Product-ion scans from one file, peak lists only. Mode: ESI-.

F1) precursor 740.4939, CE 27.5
Peak	mass/charge	Int.
1	61.9884	999
2	680.5031	32
3	740.4938	358

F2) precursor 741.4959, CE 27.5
Peak	mass/charge	Int.
1	59.0138	48
2	116.9285	33
3	183.1391	999
4	741.4966	519

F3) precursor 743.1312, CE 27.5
Peak	mass/charge	Int.
1	96.9600	213
2	99.9257	999
3	115.9205	300
4	116.9287	359
5	122.0069	48
6	141.0174	46
7	154.9438	53
8	169.9312	52
9	171.9470	104
10	172.9548	90
11	187.0596	60
12	510.2283	59
13	561.2132	97
14	593.2437	259
15	605.2066	400
16	651.2389	87
17	679.2410	429
18	711.2681	569
19	743.1331	963

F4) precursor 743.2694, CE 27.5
Peak	mass/charge	Int.
1	59.0136	70
2	116.9286	62
3	158.8355	34
4	467.2068	39
5	497.1788	36
6	506.1696	123
7	521.1927	253
8	522.1670	746
9	536.1810	377
10	537.1913	54
11	555.1899	55
12	593.2157	288
13	607.2308	206
14	609.2453	127
15	624.2351	999
16	625.2414	72
17	639.2574	153
18	641.2262	306
19	683.2465	321
20	743.2664	286

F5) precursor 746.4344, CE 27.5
Peak	mass/charge	Int.
1	61.9883	999

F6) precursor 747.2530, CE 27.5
Peak	mass/charge	Int.
1	57.9756	9
2	59.0138	516
3	84.0249	6
4	89.0331	7
5	232.7895	7
6	455.1745	18
7	468.9413	8
8	473.1880	66
9	474.5681	8
10	496.1398	32
11	511.1625	10
12	512.1361	163
13	525.1425	10
14	526.1506	208
15	527.1603	14
16	569.1702	17
17	599.1818	37
18	601.1953	11
19	613.1932	37
20	614.2029	364
21	687.2322	10
22	716.0914	9
23	747.2527	999

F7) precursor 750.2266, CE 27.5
Peak	mass/charge	Int.
1	59.0138	221
2	60.0172	11
3	61.9883	999
4	514.1365	32
5	515.1356	39
6	528.1488	26
7	529.1543	59
8	615.1995	13
9	616.2027	40
10	617.2054	131

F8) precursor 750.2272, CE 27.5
Peak	mass/charge	Int.
1	59.0139	252
2	61.9883	999
3	119.9096	22
4	251.0121	22
5	525.4644	25
6	529.1563	35
7	616.2045	28
8	617.2027	50

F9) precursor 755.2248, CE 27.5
Peak	mass/charge	Int.
1	73.0297	17
2	79.9574	84
3	94.9808	999
4	127.1567	15
5	400.7883	19
6	469.2248	21
7	496.1750	33
8	512.1711	106
9	536.1688	29
10	555.1890	108
11	585.1976	19
12	586.8909	17
13	659.2374	633
14	721.2430	21
15	755.2263	150

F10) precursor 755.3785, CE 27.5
Peak	mass/charge	Int.
1	59.0139	79
2	61.9883	999
3	675.4154	23
4	695.4255	25
5	711.3884	76

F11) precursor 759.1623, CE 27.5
Peak	mass/charge	Int.
1	99.9258	42
2	114.9342	14
3	116.9285	999
4	759.1561	17

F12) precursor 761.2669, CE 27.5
Peak	mass/charge	Int.
1	59.0138	11
2	99.0449	16
3	116.9288	10
4	143.1077	38
5	165.0193	32
6	255.0297	77
7	271.0608	13
8	283.0251	913
9	284.0318	43
10	298.0485	999
11	299.0562	94
12	343.2126	13
13	617.1524	235
14	665.2267	56
15	729.2782	55
16	761.2671	678

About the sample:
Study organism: Astragalus membranaceus
Instrument: Q Exactive
Title: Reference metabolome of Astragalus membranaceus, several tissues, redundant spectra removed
